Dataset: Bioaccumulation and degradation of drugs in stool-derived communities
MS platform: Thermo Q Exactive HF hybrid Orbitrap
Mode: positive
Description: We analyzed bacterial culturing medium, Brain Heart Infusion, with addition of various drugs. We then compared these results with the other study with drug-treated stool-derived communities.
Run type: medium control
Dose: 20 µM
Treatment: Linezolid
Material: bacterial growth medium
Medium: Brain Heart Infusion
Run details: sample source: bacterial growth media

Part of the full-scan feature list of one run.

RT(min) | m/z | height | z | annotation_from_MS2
0.42 | 123.0919 | 1.8e7 | 1 | C7H11N2+
0.42 | 461.2949 | 1.1e7 | 1 |
0.42 | 352.1672 | 8.9e6 | 1 |
0.42 | 193.1701 | 5.3e6 | - |
0.43 | 338.1512 | 1.2e9 | 1 | C16H21FN3O4+
0.43 | 211.1443 | 8.4e7 | 1 |
0.43 | 110.0203 | 3.1e7 | - |
0.43 | 328.9156 | 2.0e7 | 1 |
0.43 | 121.0684 | 1.7e7 | 1 | C5H13OS+
0.43 | 84.5367 | 1.3e7 | - |
0.43 | 352.0958 | 1.2e7 | 1 |
0.43 | 102.1281 | 9.1e6 | 1 | C6H16N+
0.43 | 287.8890 | 8.9e6 | 1 |
0.43 | 84.5383 | 8.7e6 | - |
0.43 | 265.0974 | 7.3e6 | 1 |
0.43 | 376.1072 | 7.2e6 | 1 | C16H20FKN3O4+
0.43 | 675.2957 | 6.9e6 | 1 |
0.43 | 111.0920 | 6.7e6 | 1 |
0.43 | 84.0813 | 5.5e6 | - |
0.43 | 167.1181 | 5.2e6 | 1 |
0.44 | 245.1287 | 5.7e7 | 1 |
0.44 | 197.1286 | 3.4e7 | 1 |
0.44 | 105.0372 | 8.7e6 | 1 |
0.44 | 345.0534 | 7.3e6 | 1 |
0.44 | 60.0450 | 7.0e6 | - |
0.44 | 144.0479 | 7.4e6 | - |
0.45 | 229.1007 | 2.1e7 | 1 | C10H17N2O2S+
0.45 | 152.0707 | 8.8e6 | 1 | C8H10NO2+
0.45 | 156.1021 | 7.5e6 | 1 | C8H14NO2+
0.45 | 153.1023 | 1.2e7 | 1 | C8H13N2O+
0.46 | 165.1024 | 1.2e7 | 1 | C9H13N2O+
0.47 | 142.0864 | 9.4e6 | 1 |
0.47 | 338.0802 | 7.9e6 | 1 |
0.47 | 122.0967 | 4.8e6 | 1 | C8H12N+
0.47 | 132.1021 | 1.7e7 | - |
0.47 | 96.0448 | 8.0e6 | - |
0.48 | 118.0865 | 8.1e6 | - |
0.48 | 86.0969 | 5.0e6 | - |
0.51 | 241.1548 | 1.1e7 | 1 | C12H21N2O3+
0.51 | 202.1439 | 6.0e6 | 1 | C10H20NO3+
0.51 | 125.0712 | 4.7e6 | - | C6H9N2O+
0.52 | 110.0203 | 8.7e6 | - |
0.53 | 139.0867 | 3.3e7 | - | C7H11N2O+
0.53 | 93.0373 | 1.6e7 | 1 |
0.53 | 195.1130 | 1.2e7 | 1 | C10H15N2O2+
0.53 | 309.0872 | 5.8e6 | 1 |
0.53 | 98.5124 | 5.4e6 | - |
0.53 | 79.0216 | 1.2e7 | - |
0.54 | 86.0605 | 2.3e7 | 1 |
0.54 | 430.2011 | 1.5e7 | 1 | C19H32N3O6S+
0.54 | 227.1392 | 9.3e6 | 1 | C11H19N2O3+
0.54 | 181.0973 | 5.3e6 | 1 |
0.55 | 114.0553 | 7.6e6 | 1 | C5H8NO2+
0.55 | 384.2132 | 4.8e6 | 1 | C18H30N3O6+
0.55 | 100.0761 | 1.1e8 | 1 |
0.55 | 261.1236 | 1.3e7 | 1 | cyclo(tyrosyl-prolyl), C14H16N2O3 [M+H]+
0.55 | 361.0485 | 4.8e6 | 1 |
0.56 | 219.9727 | 4.2e7 | 1 |
0.56 | 178.9461 | 1.6e7 | - |
0.56 | 287.1968 | 5.6e6 | 1 |
0.56 | 252.1233 | 5.2e6 | - | C13H18NO4+
0.57 | 79.0217 | 4.7e9 | 1 |
0.58 | 120.0480 | 1.2e7 | - |
0.58 | 144.9879 | 2.0e7 | - |
0.59 | 80.0250 | 1.4e8 | 1 |
0.60 | 256.9601 | 6.5e7 | 1 |
0.60 | 80.0211 | 5.0e7 | - |
0.60 | 158.0347 | 1.2e7 | - |
0.60 | 81.0175 | 3.4e8 | - |
0.60 | 80.0250 | 1.3e8 | 1 |
0.60 | 63.9983 | 2.8e7 | - |
0.60 | 101.0035 | 6.9e6 | - |
0.61 | 157.0353 | 8.4e8 | 1 | C4H13O2S2+
0.63 | 79.0216 | 5.5e9 | - |
0.63 | 61.0112 | 2.4e7 | - |
0.63 | 82.0208 | 8.0e6 | - |
0.63 | 123.0555 | 8.9e7 | 1 | Nicotinamide, C6H6N2O [M+H]+
0.63 | 154.0864 | 4.8e6 | - |
0.65 | 79.0217 | 5.5e9 | - |
0.65 | 80.0212 | 3.6e7 | - |
0.65 | 183.1129 | 7.0e6 | - | C9H15N2O2+
0.67 | 110.0604 | 3.3e7 | - | C6H8NO+
0.67 | 273.9501 | 5.2e6 | - |
0.68 | 261.1235 | 2.2e7 | 1 | cyclo(tyrosyl-prolyl), C14H16N2O3 [M+H]+
0.69 | 79.0094 | 1.3e7 | - |
0.69 | 218.1388 | 6.1e6 | 1 | C10H20NO4+
0.69 | 126.0551 | 9.6e6 | 1 | C6H8NO2+
0.69 | 199.1079 | 8.8e6 | - |
0.69 | 169.0973 | 6.7e6 | 1 | C8H13N2O2+
0.69 | 167.0816 | 5.4e6 | 1 | C8H11N2O2+
0.70 | 236.9627 | 4.8e6 | - |
0.71 | 79.0353 | 7.5e6 | - |
0.72 | 86.0605 | 3.3e7 | 1 |
0.72 | 146.0813 | 2.5e7 | 1 |
0.72 | 155.0816 | 7.5e6 | 1 |
0.75 | 80.0251 | 2.5e7 | - |
0.75 | 193.1701 | 7.9e6 | 1 | C12H21N2+
0.76 | 124.0871 | 4.9e6 | - | C6H10N3+
0.77 | 98.0604 | 6.3e6 | 1 |
0.78 | 182.1289 | 5.9e6 | - |
0.79 | 179.1544 | 1.4e7 | 1 |
0.79 | 314.2076 | 1.1e7 | 1 |
0.79 | 79.0217 | 2.7e8 | 1 |
0.79 | 182.9853 | 2.8e7 | 1 |
0.79 | 102.1281 | 9.9e6 | - | C6H16N+
0.79 | 141.9587 | 6.8e6 | 1 |
0.80 | 140.0707 | 1.0e7 | 1 | C7H10NO2+
0.80 | 213.1388 | 7.9e6 | 1 | C14H17N2+
0.81 | 110.0203 | 4.9e6 | - |
0.81 | 185.0970 | 4.8e6 | 1 |
0.81 | 79.0217 | 1.8e8 | - |
0.81 | 165.1388 | 2.4e7 | 1 | C10H17N2+
0.83 | 191.1544 | 8.6e6 | 1 | C12H19N2+
0.83 | 293.1134 | 8.2e6 | - |
0.84 | 124.0871 | 6.3e6 | - | C6H10N3+
0.86 | 155.1544 | 1.0e7 | 1 | C9H19N2+
0.86 | 199.1231 | 9.5e6 | 1 | C13H15N2+
0.86 | 250.1164 | 8.3e6 | 1 |
0.86 | 157.0973 | 6.5e6 | 1 | C7H13N2O2+
0.86 | 185.0922 | 7.9e6 | 1 |
0.88 | 298.0970 | 9.0e7 | 1 | 5'-methylthioadenosine, C11H15N5O3S [M+H]+
0.88 | 228.1344 | 6.7e7 | 1 | C10H18N3O3+
0.88 | 211.1078 | 1.3e7 | 1 | C10H15N2O3+
0.88 | 151.1231 | 3.3e7 | 1 | C9H15N2+
0.88 | 213.1235 | 6.0e6 | 1 | C10H17N2O3+
0.91 | 61.0402 | 4.8e6 | - |
0.92 | 124.0871 | 6.8e6 | - | C6H10N3+
0.92 | 185.1074 | 1.0e7 | 1 | C12H13N2+
0.92 | 243.1341 | 9.4e6 | 1 | C11H19N2O4+
0.92 | 262.1188 | 5.9e6 | 1 | C13H16N3O3+
0.94 | 186.0762 | 6.0e6 | - | C8H12NO4+
0.94 | 79.0217 | 7.5e7 | - |
0.94 | 61.0402 | 5.6e6 | - |
0.96 | 183.0917 | 5.5e6 | - |
0.97 | 220.1181 | 6.0e7 | 1 | pantothenic acid, C9H17NO5 [M+H]+
0.97 | 242.1001 | 6.6e6 | 1 |
0.97 | 225.1235 | 1.3e7 | 1 | C11H17N2O3+
0.99 | 411.2606 | 2.0e7 | 1 | C20H35N4O5+
1.00 | 242.1500 | 6.9e7 | 1 |
1.00 | 199.1079 | 3.7e7 | 1 | C9H15N2O3+
1.00 | 264.1321 | 1.3e7 | 1 |
1.00 | 86.0969 | 6.7e6 | 1 |
1.01 | 132.1021 | 2.4e7 | 1 | C6H14NO2+
1.01 | 175.1079 | 1.1e7 | 1 |
1.03 | 185.0922 | 1.2e7 | 1 |
1.03 | 330.2026 | 1.2e7 | 1 | C15H28N3O5+
1.03 | 124.0871 | 8.0e6 | - | C6H10N3+
1.03 | 276.1345 | 7.1e6 | - | C14H18N3O3+
1.04 | 427.2555 | 8.3e6 | 1 | C20H35N4O6+
1.05 | 124.0395 | 3.7e7 | 1 | C6H6NO2+
1.05 | 124.0871 | 7.5e6 | - | C6H10N3+
1.05 | 215.1392 | 4.7e6 | 1 |
1.06 | 79.0217 | 6.0e7 | - |
1.06 | 214.1187 | 1.1e7 | 1 | C9H16N3O3+
1.06 | 88.1127 | 4.7e6 | - |
1.07 | 102.1281 | 1.2e7 | - | C6H16N+
1.08 | 227.1028 | 3.2e7 | 1 | C10H15N2O4+
1.08 | 140.0820 | 8.8e6 | 1 | C6H10N3O+
1.08 | 209.0922 | 7.8e6 | 1 | C10H13N2O3+
1.09 | 88.1125 | 5.4e6 | - |
1.09 | 150.0775 | 7.5e6 | 1 |
1.12 | 195.1494 | 5.4e6 | 1 | C11H19N2O+
1.13 | 170.0813 | 2.0e7 | - | pyridoxine, C8H11NO3 [M+H]+
1.13 | 88.1125 | 5.7e6 | - |
1.14 | 178.1340 | 9.8e6 | 1 | C10H16N3+
1.14 | 171.0765 | 5.9e6 | 1 |
1.15 | 212.1031 | 5.7e7 | 1 | C9H14N3O3+
1.15 | 137.1075 | 3.3e7 | - | C8H13N2+
1.16 | 195.0766 | 2.2e7 | 1 | C9H11N2O3+
1.16 | 226.1188 | 1.7e7 | - | C10H16N3O3+
1.17 | 245.0957 | 6.1e7 | 1 | C10H17N2O3S+
1.17 | 184.1082 | 1.2e7 | 1 | C8H14N3O2+
1.17 | 181.0973 | 8.8e6 | 1 | C9H13N2O2+
1.17 | 290.1535 | 6.4e6 | - | C12H24N3O3S+
1.19 | 137.1075 | 4.1e7 | 1 | C8H13N2+
1.20 | 88.1125 | 6.6e6 | 1 |
1.21 | 149.1075 | 9.1e6 | 1 | C9H13N2+
1.22 | 88.1126 | 6.5e6 | 1 |
1.24 | 124.0871 | 1.0e7 | - | C6H10N3+
1.25 | 276.1345 | 4.5e7 | 1 | C14H18N3O3+
1.25 | 228.1345 | 8.5e6 | 1 | C10H18N3O3+
1.25 | 259.1079 | 5.6e6 | 1 |
1.25 | 301.1298 | 4.7e6 | 1 |
1.27 | 86.0605 | 1.0e7 | 1 | C4H8NO+
1.27 | 147.0765 | 1.0e7 | 1 |
1.28 | 206.1025 | 1.6e7 | 1 | C8H16NO5+
1.28 | 124.0871 | 1.0e7 | - | C6H10N3+
1.28 | 342.2027 | 4.7e6 | - | C16H28N3O5+
1.33 | 124.0871 | 9.5e6 | - |
1.33 | 132.1021 | 1.2e7 | - |
1.33 | 158.0813 | 7.4e6 | - | C7H12NO3+
1.34 | 183.1130 | 7.1e6 | 1 |
1.35 | 123.0919 | 3.0e7 | - | C7H11N2+
1.35 | 167.1181 | 5.7e6 | 1 | C9H15N2O+
1.37 | 135.0919 | 8.4e6 | - | C8H11N2+
1.37 | 427.2556 | 6.6e6 | - | C20H35N4O6+
1.38 | 79.0217 | 3.0e7 | - |
1.38 | 227.1028 | 2.5e7 | 1 |
1.41 | 234.0851 | 5.7e6 | - | C9H13N3NaO3+
1.43 | 196.1698 | 2.0e7 | 1 | C12H22NO+
